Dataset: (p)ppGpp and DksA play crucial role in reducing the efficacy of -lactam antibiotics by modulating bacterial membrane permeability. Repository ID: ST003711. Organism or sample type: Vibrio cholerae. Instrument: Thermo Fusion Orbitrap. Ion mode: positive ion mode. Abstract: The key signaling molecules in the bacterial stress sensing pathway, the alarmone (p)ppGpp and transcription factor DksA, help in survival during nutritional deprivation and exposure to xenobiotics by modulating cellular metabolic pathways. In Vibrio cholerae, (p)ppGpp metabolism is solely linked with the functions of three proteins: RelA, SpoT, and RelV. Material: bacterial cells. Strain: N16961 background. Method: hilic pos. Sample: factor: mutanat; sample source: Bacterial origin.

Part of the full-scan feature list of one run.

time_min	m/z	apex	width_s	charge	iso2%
19.59	572.4372	2.1e4	7	-	-
19.59	716.5517	1.9e4	7	1	-
19.59	484.3846	1.9e4	7	-	-
19.59	790.5887	1.9e4	9	1	-
19.59	327.0082	1.9e4	14	-	-
19.59	440.3584	1.8e4	9	-	-
19.59	329.0053	1.8e4	14	-	-
19.59	278.1752	1.8e4	11	-	-
19.59	722.5050	1.5e4	9	-	-
19.59	228.1959	1.5e4	11	-	-
19.59	660.4898	1.5e4	7	-	-
19.59	288.2534	1.4e4	9	-	-
19.59	396.3321	1.3e4	7	-	-
19.59	194.1539	1.3e4	18	-	-
19.59	635.4134	1.3e4	7	-	-
19.59	620.4371	1.3e4	7	-	-
19.59	704.5158	1.2e4	11	-	-
19.59	542.4265	1.2e4	7	-	-
19.59	577.3706	1.1e4	12	-	-
19.59	766.5308	1.1e4	9	-	-
19.59	267.1720	1.0e4	9	-	-
19.59	454.3740	9.3e3	7	-	-
19.59	314.2691	9.2e3	12	-	-
19.59	810.5577	9.0e3	9	-	-
19.59	752.5157	9.0e3	7	-	-
19.59	446.2387	8.9e3	12	-	-
19.59	294.2064	8.8e3	14	-	-
19.59	498.4004	8.7e3	7	-	-
19.59	376.2597	8.3e3	20	-	-
19.59	352.3058	8.2e3	7	-	-
19.59	505.1837	7.7e3	7	-	-
19.59	310.2014	7.3e3	20	-	-
19.59	331.0023	5.0e3	18	-	-
19.59	176.0929	4.9e3	73	-	-
19.62	317.1151	7.5e4	9	1	-
19.62	496.4209	7.4e4	9	1	-
19.62	540.4472	7.2e4	9	1	-
19.62	343.2956	6.6e4	9	1	-
19.62	452.3947	6.4e4	9	1	-
19.62	584.4734	6.1e4	9	1	-
19.62	432.2382	5.6e4	11	1	-
19.62	394.3529	5.2e4	9	1	-
19.62	424.3634	5.2e4	9	1	-
19.62	628.4997	4.1e4	9	1	-
19.62	546.4001	3.5e4	9	-	-
19.62	380.3372	3.5e4	9	-	-
19.62	473.2648	3.4e4	9	1	-
19.62	590.4264	3.3e4	9	1	-
19.62	672.5258	3.2e4	7	1	-
19.62	502.3739	2.9e4	9	1	-
19.62	634.4526	2.9e4	9	1	-
19.62	169.1336	2.7e4	25	-	-
19.62	415.2116	2.6e4	12	1	-
19.62	458.3478	2.3e4	7	-	-
19.62	346.2774	2.3e4	7	-	-
19.62	208.1696	2.1e4	12	-	-
19.62	306.3004	2.0e4	16	-	-
19.62	591.3868	1.8e4	9	-	-
19.62	576.4107	1.7e4	7	-	-
19.62	547.3607	1.6e4	9	-	-
19.62	209.1649	1.6e4	11	-	-
19.62	503.3346	1.6e4	9	-	-
19.62	238.1802	1.5e4	12	-	-
19.62	488.3583	1.5e4	7	-	-
19.62	532.3846	1.3e4	11	-	-
19.62	316.2847	1.2e4	12	-	-
19.62	708.4891	1.1e4	7	-	-
19.62	403.2328	1.1e4	12	-	-
19.62	223.0964	1.1e4	9	-	-
19.62	459.3083	1.0e4	7	-	-
19.62	502.2438	1.0e4	12	-	-
19.62	330.2640	9.3e3	16	-	-
19.62	377.3263	9.2e3	7	-	-
19.62	414.3216	8.9e3	7	-	-
19.62	381.2517	8.7e3	7	-	-
19.62	363.3105	8.1e3	9	-	-
19.62	368.2199	7.7e3	9	-	-
19.62	453.1675	6.9e3	9	-	-
19.62	370.2952	6.9e3	9	-	-
19.65	293.1748	4.7e4	11	-	-
19.65	205.0859	4.1e4	12	-	-
19.65	315.1228	3.5e4	9	-	-
19.65	353.0786	3.3e4	9	-	-
19.65	332.1493	3.1e4	9	-	-
19.65	408.3685	3.1e4	9	1	-
19.65	371.3266	3.0e4	9	1	-
19.65	343.1541	2.9e4	9	-	-
19.65	307.1905	2.4e4	11	-	-
19.65	163.0754	2.2e4	9	-	-
19.65	360.1806	2.2e4	9	-	-
19.65	428.3372	1.8e4	9	-	-
19.65	364.3423	1.8e4	9	-	-
19.65	210.1853	1.4e4	12	-	-
19.65	381.1100	1.4e4	9	-	-
19.65	458.3841	1.3e4	7	-	-
19.65	151.0965	1.2e4	243	-	-
19.65	399.3582	1.2e4	9	-	-
19.65	331.1307	1.2e4	9	-	-
19.65	300.2898	1.2e4	7	-	-
19.65	237.1962	1.1e4	12	-	-
19.65	335.0141	9.7e3	7	-	-
19.65	272.2585	9.6e3	14	-	-
19.65	412.3899	7.8e3	11	-	-
19.65	321.2062	7.6e3	11	-	-
19.65	303.2894	7.5e3	16	-	-
19.65	351.3299	6.4e3	60	-	-
19.65	473.3244	5.6e3	12	-	-
19.68	356.3524	7.3e4	11	1	-
19.68	338.3418	6.4e4	14	1	-
19.68	384.3473	5.5e4	16	1	-
19.68	251.9811	3.0e4	16	-	-
19.68	149.0598	2.2e4	12	-	-
19.68	318.2065	1.8e4	9	-	-
19.68	352.3210	1.6e4	9	-	-
19.68	701.0054	1.5e4	7	-	-
19.68	507.2281	1.3e4	9	-	-
19.68	402.9555	1.2e4	11	-	-
19.68	320.3160	1.2e4	23	-	-
19.68	699.0066	1.2e4	7	-	-
19.68	404.9555	1.1e4	9	-	-
19.68	425.3050	1.0e4	12	-	-
19.68	336.3261	8.4e3	7	-	-
19.68	88.0217	8.2e3	12	-	-
19.68	641.4447	6.1e3	12	-	-
19.68	347.3157	4.8e3	96	-	-
19.71	367.2381	5.5e4	11	1	-
19.71	394.3083	3.5e4	12	1	-
19.71	388.3422	3.4e4	12	1	-
19.71	429.2403	3.3e4	12	1	-
19.71	409.2716	3.2e4	14	1	-
19.71	414.4056	2.7e4	14	1	-
19.71	442.4005	2.4e4	12	-	-
19.71	422.3032	2.4e4	14	-	-
19.71	457.2716	9.0e3	20	-	-
19.71	310.3105	8.8e3	23	-	-
19.71	203.0811	7.6e3	57	-	-
19.71	345.2630	6.9e3	71	-	-
19.71	311.1642	6.6e3	7	-	-
19.71	401.4103	5.0e3	7	-	-
19.74	125.1074	2.1e4	18	-	-
19.74	253.9795	1.4e4	14	-	-
19.74	150.1125	1.3e4	123	-	-
19.74	399.3471	1.1e4	11	-	-
19.74	235.1230	6.3e3	9	-	-
19.74	306.2640	5.8e3	48	-	-
19.74	98.0714	5.8e3	35	-	-
19.74	111.0554	5.1e3	48	-	-
19.77	175.1572	1.8e4	167	-	-
19.77	447.3471	9.3e3	14	1	-
19.77	269.0995	8.0e3	12	-	-
19.77	252.8055	5.4e3	66	-	-
19.79	353.2224	4.5e4	16	1	-
19.79	531.4079	3.8e4	18	1	-
19.79	444.4050	1.4e4	21	-	-
19.79	569.3639	1.3e4	18	1	-
19.79	384.7723	7.2e3	11	-	-
19.79	243.1829	6.8e3	12	-	-
19.79	463.3647	5.8e3	21	-	-
19.82	172.1445	1.4e4	101	-	-
19.82	483.2907	9.2e3	28	-	-
19.82	170.1540	6.4e3	20	-	-
19.82	465.3343	5.9e3	14	-	-
19.82	169.0761	5.8e3	16	-	-
19.85	181.1700	5.7e4	16	1	-
19.85	153.1387	1.6e4	23	-	-
19.85	427.3784	1.5e4	34	-	-
19.85	191.1040	9.7e3	53	-	-
19.85	292.7927	5.2e3	80	-	-
19.88	462.3612	2.4e4	21	-	-
19.88	289.2932	5.9e3	16	-	-
19.88	169.0374	5.1e3	119	-	-
19.91	237.2325	1.8e4	12	-	-
19.91	223.2169	1.3e4	14	-	-
19.94	721.5069	7.5e4	20	1	15
19.94	195.1856	5.8e4	12	1	-
19.94	515.4131	4.9e4	21	-	-
19.94	708.5116	1.1e4	18	1	-
19.94	537.3950	8.9e3	25	-	-
19.94	111.0918	8.4e3	43	-	-
19.94	487.2189	4.9e3	27	-	-
19.97	288.2898	2.7e4	21	-	-
19.97	701.4097	2.5e4	25	1	-
19.97	573.4661	1.9e4	20	1	-
19.97	167.1543	1.8e4	18	-	-
19.97	157.1336	1.4e4	234	-	-
19.97	209.2012	1.3e4	12	-	-
19.97	368.7224	6.0e3	99	-	-
19.97	173.5384	5.2e3	11	-	-
19.97	118.0945	5.0e3	76	-	-
20.00	139.1231	2.4e4	30	-	-
20.00	376.6836	9.5e3	106	-	-
20.00	538.1628	6.5e3	32	-	-
20.00	268.1041	4.9e3	41	-	-
20.00	176.1664	4.7e3	25	-	-
20.03	274.2741	2.1e4	12	-	-
20.03	516.4163	1.7e4	20	-	-
20.03	560.4709	1.3e4	20	1	-
20.03	500.6271	5.1e3	46	-	-
20.03	366.7251	5.0e3	20	-	-
20.03	101.0962	4.9e3	28	-	-
